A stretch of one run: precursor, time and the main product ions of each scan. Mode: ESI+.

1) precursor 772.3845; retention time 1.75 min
m/z          intensité
558.2529     15
541.2234     8
540.2421     27
527.2827     42
523.2158     12
522.2308     53
510.2561     12
509.2719     38
505.2044     16
504.2215     15
414.1989     10
396.1886     12
316.1872     28
313.1510     100
298.1761     25
295.1405     22
285.1559     10
229.1298     9
216.0985     9
215.1393     51
212.1031     44
181.0974     10

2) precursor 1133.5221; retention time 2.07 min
m/z          intensité
904.4150     6
744.3331     19
743.3323     100
727.3014     3
726.3066     24
725.3203     11
709.2828     3
708.2949     4
514.2271     12
497.1989     11
496.2161     20
479.1884     10
478.2047     4
451.1940     3
427.1938     11
410.1676     7
363.2043     4
317.1457     5
292.1289     11
230.1136     16
221.0919     4
168.0653     4

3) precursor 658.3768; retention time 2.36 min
m/z          intensité
424.2558     17
414.2722     7
406.2455     10
396.2611     18
379.2347     5
352.2345     4
330.1852     7
329.1823     71
312.1755     12
311.1717     100
294.1450     6
293.1612     5
285.1562     8
283.1766     4
242.1867     4
228.1346     33
218.1218     4
217.1186     55
216.0981     5
198.0874     4
187.1444     7
129.1024     4

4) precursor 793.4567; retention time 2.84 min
m/z          intensité
793.4575     100
777.3338     3
775.4463     7
749.4323     4
733.3574     2
706.4257     3
694.8946     2
602.7220     2
509.3021     2
501.2824     5
437.9582     2
405.2263     4
388.1988     5
327.6783     2
318.1456     2
297.1797     2
249.1240     4
230.1136     2
221.1293     2
174.0164     2
138.0013     2
129.1021     3

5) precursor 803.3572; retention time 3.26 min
m/z          intensité
617.2567     9
502.2302     11
474.2346     5
456.2244     4
416.2009     4
415.1979     27
398.1714     21
390.1493     7
389.1459     57
380.1606     6
371.1353     16
353.1242     4
302.1350     14
302.1142     5
300.1711     7
272.1760     9
213.0871     5
187.1078     60
187.0868     10
185.0922     4
160.0954     4
159.0918     100

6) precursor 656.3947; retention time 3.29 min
m/z          intensité
622.3387     2
555.8053     3
428.2504     7
426.3083     2
409.2821     3
400.2556     6
394.0272     2
383.2285     4
355.2336     5
341.2183     6
316.1690     8
315.1666     100
287.1717     5
284.1969     3
245.1137     5
229.1550     37
228.1344     8
217.1187     2
217.1018     3
216.0981     58
120.0810     5
110.0713     3

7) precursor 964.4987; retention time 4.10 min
m/z          intensité
719.3596     15
701.3506     16
590.3190     15
588.2664     16
572.3075     13
477.2347     35
471.2457     10
459.2243     80
432.2119     10
364.1507     66
358.1606     12
356.2183     27
346.1401     100
344.1969     19
263.1030     17
246.1450     26
243.1342     36
235.1079     12
231.1130     10
227.1756     18
215.1392     20
133.0609     17

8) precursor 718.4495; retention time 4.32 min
m/z          intensité
516.3184     9
474.2715     15
471.2997     8
446.2775     6
429.2509     8
404.2372     13
403.2344     67
376.2420     7
375.2394     43
361.1863     8
332.1971     11
298.2125     9
291.1544     10
290.1501     100
261.1606     9
256.1656     10
245.1285     18
233.1650     13
227.1756     8
199.1804     6
185.1289     15
120.0809     43

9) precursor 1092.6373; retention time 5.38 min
m/z          intensité
862.4738     11
732.4373     17
731.4343     78
713.4253     7
703.4396     8
619.3534     19
618.3503     100
600.3410     13
572.3453     7
489.3075     36
469.3023     7
461.3127     22
404.2181     15
376.2234     57
358.2129     37
356.2182     15
263.1393     22
245.1288     27
243.1340     7
227.1757     7
199.1806     7
134.0965     54

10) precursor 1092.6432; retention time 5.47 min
m/z          intensité
862.4742     16
786.4705     8
732.4374     20
731.4344     75
703.4392     10
619.3541     23
618.3503     100
554.3171     6
489.3076     39
469.3028     7
461.3130     21
405.2227     6
404.2185     17
376.2232     65
358.2127     36
356.2176     19
263.1398     20
245.1290     24
243.1337     10
235.1445     6
227.1752     9
134.0965     59

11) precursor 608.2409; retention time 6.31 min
m/z          intensité
608.2423     17
590.2320     7
586.2291     25
585.2262     100
584.2306     3
568.2189     12
567.2156     49
550.2084     3
549.2045     14
511.1888     5
493.1781     5

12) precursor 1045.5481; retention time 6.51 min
m/z          intensité
536.2814     16
535.2780     100
534.2659     22
533.2624     54
518.2731     2
517.2668     19
516.2552     23
515.2519     56
498.2480     2
497.2410     4
490.2754     3
489.2727     8
390.2404     5

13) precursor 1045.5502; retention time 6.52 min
m/z          intensité
536.2812     16
535.2778     100
534.2657     23
533.2623     56
518.2723     3
517.2662     16
516.2552     22
515.2518     56
497.2403     4
490.2776     3
489.2727     8
390.2401     5

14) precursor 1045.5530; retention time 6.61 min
m/z          intensité
536.2809     17
535.2781     100
534.2657     23
533.2626     57
517.2667     19
516.2557     21
515.2520     56
497.2418     4
490.2763     3
489.2726     10
390.2408     4

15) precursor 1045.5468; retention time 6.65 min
m/z          intensité
536.2819     13
535.2783     100
534.2670     17
533.2626     55
519.2830     2
518.2673     2
517.2662     17
516.2557     20
515.2521     56
497.2415     3
489.2719     6
487.2585     2
391.2427     2
390.2405     6

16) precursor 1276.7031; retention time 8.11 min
m/z          intensité
1276.7036    100
1129.3959    2
1114.6365    4
1063.5660    11
1047.5961    6
1046.5865    11
908.4567     4
907.4526     22
758.4731     2
752.3369     2
751.3375     17
723.4876     2
722.4843     5
711.1659     2
677.3362     5
557.0524     2
548.3584     6
392.2433     2
259.2537     2
215.1476     4
214.1444     6
139.1119     2

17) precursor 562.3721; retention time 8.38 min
m/z          intensité
562.3719     100
491.3354     1
407.2599     5
406.2567     31
336.2230     1
335.2194     7
251.1450     1
250.1416     22

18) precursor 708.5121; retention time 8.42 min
m/z          intensité
664.4568     4
663.4549     15
608.3947     16
607.3916     72
552.3318     25
551.3286     100
496.2699     13
495.2662     72
439.2048     6
123.0803     3
123.0417     3

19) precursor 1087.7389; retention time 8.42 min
m/z          intensité
563.3754     17
562.3721     100
549.3593     4
548.3561     21
406.2572     6
335.2202     2
250.1418     5

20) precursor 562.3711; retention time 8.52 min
m/z          intensité
562.3719     100
505.3512     1
407.2598     4
406.2568     30
393.2452     1
392.2411     3
349.2350     3
336.2230     1
335.2196     11
251.1445     1
250.1416     12
236.1262     2
179.1050     1
137.0962     1
123.0804     2
123.0417     1
115.0756     1
113.0597     1
109.1011     1
109.0650     1

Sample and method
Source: Mitsuaria sp. BK045
MS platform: Q Exactive
Preparation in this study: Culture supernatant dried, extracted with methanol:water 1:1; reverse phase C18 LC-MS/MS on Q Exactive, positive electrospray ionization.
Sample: method: C18 reverse phase, positive mode, Q Exactive; extract: methanol-water (1:1); strain: Mitsuaria sp. BK045; material: culture supernatant; medium: R2A
Project: Populus trees 153 microbial isolates
